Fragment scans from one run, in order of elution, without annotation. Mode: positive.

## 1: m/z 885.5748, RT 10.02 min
495.3000 (100), 496.3065 (39), 883.6510 (35), 413.2656 (25), 410.4680 (21), 226.9523 (20), 414.2654 (16), 497.3098 (14), 494.5613 (11), 270.9912 (8)

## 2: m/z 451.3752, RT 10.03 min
451.3758 (100), 413.2622 (14), 385.1455 (4), 152.9962 (4), 449.7401 (4), 169.1754 (4), 243.9423 (4), 333.9479 (4), 449.2779 (4), 227.9586 (4)

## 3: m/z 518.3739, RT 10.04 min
473.3174 (100), 361.1956 (90), 451.3777 (72), 452.3835 (27), 166.0935 (21), 417.2556 (20), 518.3751 (20), 249.0696 (19), 305.1270 (18), 306.1436 (18)

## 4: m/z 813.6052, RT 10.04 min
813.6016 (100), 226.9518 (11), 158.9669 (9), 811.6093 (9), 306.1920 (8), 243.9423 (7), 337.1050 (7), 227.9526 (7), 281.2433 (7), 370.2470 (7)

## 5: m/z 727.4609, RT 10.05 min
727.4614 (100), 226.9521 (24), 686.4253 (14), 642.3519 (14), 268.9510 (11), 150.1027 (9), 592.8149 (9), 220.9310 (9), 301.1562 (9), 723.5107 (9)

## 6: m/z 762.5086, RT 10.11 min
762.5095 (100), 226.9505 (13), 158.9635 (10), 759.4570 (10), 702.4792 (8), 498.9329 (8), 759.5012 (8), 559.2740 (7), 685.2191 (7), 760.8475 (7)

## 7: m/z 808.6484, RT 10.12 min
227.2039 (100), 255.2313 (99), 808.6396 (81), 256.2351 (67), 283.2619 (66), 226.9493 (49), 158.9651 (49), 435.2451 (42), 200.9515 (41), 429.1670 (39)

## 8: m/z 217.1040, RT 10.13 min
217.1044 (100), 215.1273 (14), 158.9638 (6), 215.1647 (6), 102.1118 (5), 201.1115 (5), 215.0859 (4), 133.9287 (4), 172.1129 (4)

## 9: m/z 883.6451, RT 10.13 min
883.6451 (100), 226.9473 (13), 813.6026 (12), 881.6518 (9), 566.8833 (8), 762.4987 (7), 879.7032 (7), 200.9523 (7), 158.9625 (7), 446.9370 (6)

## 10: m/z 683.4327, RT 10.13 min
683.4306 (100), 362.9326 (15), 613.3455 (15), 681.3206 (12), 158.9618 (11), 476.2365 (11), 139.0414 (10), 179.1204 (10), 200.1305 (10), 271.9749 (9)

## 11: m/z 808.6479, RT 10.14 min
808.6409 (100), 255.2337 (85), 283.2637 (67), 227.1983 (53), 226.9487 (45), 265.9583 (34), 804.5502 (29), 806.6202 (28), 228.2198 (26), 799.6520 (25)

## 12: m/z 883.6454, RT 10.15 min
883.6473 (100), 226.9504 (13), 227.2018 (6), 336.9341 (5), 813.6044 (5), 183.0549 (4), 140.1091 (4), 309.2714 (4), 880.6367 (4), 878.6570 (4)

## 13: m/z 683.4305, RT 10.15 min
683.4335 (100), 158.9589 (18), 613.3596 (17), 581.2992 (12), 133.0894 (12), 681.4145 (10), 645.4344 (10), 237.0716 (10), 302.2068 (10), 681.1944 (10)

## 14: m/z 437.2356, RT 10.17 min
437.2361 (100), 434.2824 (9), 435.3548 (9), 239.1445 (7), 301.1904 (6), 320.8673 (6), 116.9700 (6), 252.8822 (6), 282.9980 (5), 371.1579 (5)

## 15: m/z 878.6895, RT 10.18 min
309.2752 (100), 878.6960 (86), 227.1977 (61), 310.2862 (41), 362.9227 (36), 226.9495 (34), 200.9479 (32), 247.2043 (26), 278.2803 (25), 229.2162 (25)

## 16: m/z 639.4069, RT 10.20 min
639.4091 (100), 637.2616 (26), 536.2430 (22), 519.2463 (16), 615.7788 (16), 578.2416 (16), 538.2514 (15), 637.7672 (15), 501.2286 (15), 537.2418 (14)

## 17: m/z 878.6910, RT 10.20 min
309.2796 (100), 227.2011 (73), 878.6989 (62), 226.9516 (56), 265.9595 (31), 310.2889 (31), 123.1210 (24), 229.2105 (20), 875.5211 (20), 567.9124 (19)

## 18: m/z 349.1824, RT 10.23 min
349.1840 (100), 330.7875 (10), 318.6586 (9), 347.3067 (8), 155.0760 (7), 178.9954 (7), 347.1604 (6), 290.8904 (6)

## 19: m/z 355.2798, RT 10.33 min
355.2821 (100), 284.9669 (10), 314.1829 (9), 273.8756 (8), 353.2664 (8), 331.9214 (7), 218.9180 (7), 316.1818 (5)

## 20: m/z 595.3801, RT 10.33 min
595.3782 (100), 184.8900 (25), 525.2898 (17), 593.3844 (17), 592.3667 (15), 362.9235 (14), 252.8750 (13), 577.5497 (13), 503.3138 (12), 270.3234 (11)

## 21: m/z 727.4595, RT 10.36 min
727.4597 (100), 556.5261 (27), 685.4200 (14), 320.8529 (13), 252.8777 (11), 725.4877 (11), 254.2697 (11), 725.5318 (11), 292.9607 (10), 569.8066 (10)

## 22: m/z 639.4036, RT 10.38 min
639.4097 (100), 265.9598 (9), 537.2408 (9), 569.3222 (9), 572.2468 (8), 637.4551 (8), 362.9367 (8), 536.2549 (8), 150.1250 (7), 576.3246 (7)

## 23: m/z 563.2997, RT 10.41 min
563.3013 (100), 226.9540 (27), 561.3926 (21), 362.9274 (20), 462.2381 (13), 430.9147 (12), 561.3270 (12), 435.2498 (10), 560.3791 (9), 498.9072 (9)

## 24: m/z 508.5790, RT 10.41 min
508.5807 (100), 441.2966 (10), 256.3006 (7), 437.2311 (6), 505.3065 (5), 112.0652 (5), 226.9536 (5), 270.3171 (5), 374.0129 (5), 199.0902 (4)

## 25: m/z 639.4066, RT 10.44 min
639.4100 (100), 363.9355 (11), 637.3764 (11), 569.3096 (9), 571.3273 (9), 268.8494 (9), 430.9140 (8), 570.3314 (8), 107.9675 (8), 184.1010 (8)

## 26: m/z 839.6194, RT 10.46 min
839.6204 (100), 226.9501 (39), 702.8632 (17), 566.8843 (16), 430.9125 (14), 227.2016 (10), 634.8748 (9), 770.8727 (8), 294.9345 (8), 362.9234 (8)

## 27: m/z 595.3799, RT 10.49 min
595.3790 (100), 526.2936 (26), 525.2873 (21), 226.9529 (16), 253.8759 (16), 184.8849 (13), 362.9279 (11), 593.3680 (11), 172.0894 (10), 388.8588 (10)

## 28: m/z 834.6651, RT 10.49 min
226.9503 (100), 702.8568 (29), 834.6687 (20), 227.1994 (20), 441.2912 (20), 430.9177 (19), 566.8976 (17), 167.1465 (16), 603.4639 (15), 832.6087 (15)

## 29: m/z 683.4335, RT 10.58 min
683.4327 (100), 681.3338 (20), 597.3300 (12), 362.9268 (11), 158.9690 (10), 593.2742 (9), 680.9350 (9), 550.2800 (9), 576.2194 (9), 262.0984 (9)

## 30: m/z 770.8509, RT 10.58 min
226.9516 (100), 158.9660 (53), 362.9187 (44), 430.9128 (42), 634.8783 (32), 566.8881 (30), 702.8689 (24), 355.2859 (20), 498.9018 (18), 355.2370 (16)

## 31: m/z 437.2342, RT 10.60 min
437.2361 (100), 320.8599 (6), 185.8861 (6), 252.8712 (5), 435.2804 (5), 434.2809 (5), 316.8950 (5), 265.9853 (4), 406.7061 (4), 435.2025 (4)

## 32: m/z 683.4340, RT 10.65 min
683.4338 (100), 226.9516 (17), 614.3265 (9), 652.1461 (7), 574.9011 (7), 680.4879 (7), 243.1376 (7), 226.9799 (6), 634.7994 (6), 613.3275 (6)

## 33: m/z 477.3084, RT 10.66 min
475.2823 (100), 477.3071 (69), 151.8633 (41), 252.8943 (40), 387.4256 (40), 312.3271 (36), 158.9722 (33), 134.0877 (32), 284.2952 (32), 242.9204 (31)

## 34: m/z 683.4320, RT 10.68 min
683.4340 (100), 681.4377 (15), 679.5229 (14), 422.2325 (10), 622.7873 (10), 343.2288 (9), 322.8575 (9), 258.8733 (9), 260.2457 (9), 681.7920 (9)

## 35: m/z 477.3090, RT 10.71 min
477.3094 (100), 284.2962 (89), 475.4680 (86), 475.3532 (84), 475.1426 (81), 256.3048 (76), 321.8781 (75), 411.9528 (75), 460.2933 (71), 474.5007 (71)

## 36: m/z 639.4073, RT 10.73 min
639.4098 (100), 570.3150 (23), 559.2609 (14), 637.2902 (12), 637.3880 (10), 283.2625 (10), 306.8920 (10), 365.0527 (10), 173.0804 (10), 363.1349 (10)

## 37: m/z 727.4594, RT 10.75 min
727.4587 (100), 724.5958 (16), 725.5411 (16), 252.8764 (12), 320.8616 (11), 158.9633 (10), 685.4232 (10), 686.4520 (9), 548.5147 (9), 723.5836 (9)

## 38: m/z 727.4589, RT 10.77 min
727.4601 (100), 724.5261 (26), 226.9467 (14), 725.5243 (12), 252.8743 (11), 295.2002 (10), 540.2786 (10), 592.8008 (10), 515.3016 (9), 686.4483 (9)

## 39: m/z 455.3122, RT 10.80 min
455.3105 (100), 453.2117 (10), 320.8624 (7), 177.1201 (6), 184.8891 (5), 222.9764 (4), 371.1597 (4), 316.1728 (4), 434.2619 (4), 296.3570 (4)

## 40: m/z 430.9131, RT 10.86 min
226.9509 (100), 158.9653 (17), 429.3142 (15), 415.2508 (11), 320.8786 (11), 149.0235 (10), 429.2778 (10), 273.0719 (8), 156.8876 (8), 267.1775 (8)

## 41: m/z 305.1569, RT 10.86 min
305.1560 (100), 303.1055 (12), 151.1012 (5), 168.9756 (5), 221.1167 (4), 303.3108 (4), 240.2256 (4)

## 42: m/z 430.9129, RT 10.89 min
226.9509 (100), 158.9645 (43), 149.0203 (27), 429.3157 (20), 227.9523 (17), 362.9301 (14), 429.2422 (13), 383.1867 (10), 429.1719 (10), 375.2339 (10)

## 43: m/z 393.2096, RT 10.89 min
393.2073 (100), 226.9477 (16), 391.1963 (9), 158.9588 (9), 224.1699 (8), 350.1682 (7), 391.1284 (7), 147.0651 (7), 390.3708 (7), 351.2006 (7)

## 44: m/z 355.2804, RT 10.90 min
355.2811 (100), 234.2545 (8), 353.2699 (8), 274.9964 (8), 120.9882 (7), 216.9240 (7), 179.1897 (6), 353.2101 (6)

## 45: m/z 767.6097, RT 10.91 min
767.6078 (100), 226.9526 (29), 430.9137 (29), 498.8965 (14), 158.9627 (14), 566.8928 (13), 765.4992 (8), 701.4110 (7), 158.9817 (7), 244.8727 (7)

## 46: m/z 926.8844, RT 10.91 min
494.5677 (100), 495.5653 (69), 921.9836 (14), 243.9567 (12), 158.9636 (11), 226.9497 (11), 859.5522 (9), 496.5694 (9), 427.2823 (8), 583.8700 (8)

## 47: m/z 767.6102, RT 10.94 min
767.6110 (100), 226.9508 (84), 566.8947 (25), 498.8968 (25), 158.9638 (22), 430.9135 (22), 362.9227 (20), 634.8790 (12), 253.8830 (11), 316.0385 (10)

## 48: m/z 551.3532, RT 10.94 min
551.3567 (100), 481.2606 (42), 250.8856 (15), 278.2805 (10), 184.1147 (10), 361.6880 (9), 200.0913 (8), 268.2952 (8), 270.3137 (8), 300.2967 (8)

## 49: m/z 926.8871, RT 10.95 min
494.5653 (100), 495.5680 (34), 226.9507 (10), 508.5817 (9), 430.9164 (8), 158.9640 (8), 362.9234 (7), 265.9585 (7), 442.3099 (7), 510.5688 (7)

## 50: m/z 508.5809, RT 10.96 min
508.5789 (100), 306.8918 (9), 441.2978 (9), 270.3107 (8), 442.3067 (8), 346.7908 (7), 492.4508 (6), 343.1128 (6), 268.3046 (6), 403.3454 (6)

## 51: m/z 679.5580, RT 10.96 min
679.5601 (100), 226.9473 (21), 613.3430 (13), 158.9639 (12), 677.4292 (12), 472.9238 (9), 209.1207 (8), 676.4337 (8), 429.0975 (8), 526.8265 (7)

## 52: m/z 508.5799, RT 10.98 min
508.5788 (100), 441.2987 (11), 282.3172 (10), 437.2285 (9), 492.5465 (8), 307.9003 (7), 289.6828 (7), 258.2809 (7), 409.2264 (6), 271.3188 (6)

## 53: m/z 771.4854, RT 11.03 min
771.4864 (100), 226.9524 (39), 158.9669 (22), 498.8996 (20), 566.8896 (13), 430.9113 (12), 769.5582 (12), 362.9232 (12), 634.8743 (11), 500.9106 (10)

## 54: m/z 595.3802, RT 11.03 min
595.3850 (100), 226.9517 (13), 388.8437 (11), 553.4515 (11), 509.2704 (9), 554.4434 (8), 571.2382 (8), 591.6577 (8), 283.3267 (7), 527.3990 (7)

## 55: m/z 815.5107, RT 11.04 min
815.5105 (100), 226.9516 (38), 494.5788 (19), 200.9539 (18), 362.9210 (16), 812.5991 (14), 755.4982 (13), 418.1289 (11), 522.5990 (11), 430.9087 (11)

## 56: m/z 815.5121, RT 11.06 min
815.5103 (100), 226.9510 (17), 812.6319 (13), 362.9207 (12), 677.8333 (10), 813.6379 (10), 782.5132 (10), 799.9800 (10), 813.7515 (10), 303.2772 (9)

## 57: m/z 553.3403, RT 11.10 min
497.2776 (100), 498.2817 (39), 551.3513 (32), 441.2136 (8), 550.6367 (7), 499.2879 (6), 122.0959 (5), 282.3118 (4), 498.3388 (4), 387.9464 (4)

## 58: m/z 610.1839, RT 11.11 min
355.0715 (100), 610.1887 (90), 608.6639 (87), 267.0026 (82), 282.3157 (73), 336.9290 (72), 281.0481 (69), 520.5895 (64), 282.0520 (53), 299.0609 (50)

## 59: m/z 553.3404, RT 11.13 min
497.2771 (100), 551.3531 (70), 498.2795 (53), 508.5411 (12), 551.8253 (10), 441.2167 (9), 551.6336 (9), 210.1123 (9), 551.2303 (8), 240.2725 (8)

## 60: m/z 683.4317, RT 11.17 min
683.4321 (100), 429.0837 (11), 681.4108 (10), 681.5317 (9), 147.0652 (8), 680.4652 (8), 268.9963 (6), 678.3297 (6), 177.1071 (6), 221.0846 (6)

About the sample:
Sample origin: Cyanobacteria
Mass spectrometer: maXis
Preparation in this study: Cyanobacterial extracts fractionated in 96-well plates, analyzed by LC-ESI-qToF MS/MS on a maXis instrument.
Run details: method: LC-ESI-qToF MS/MS, maXis
Title: Cyanobacteria
Repository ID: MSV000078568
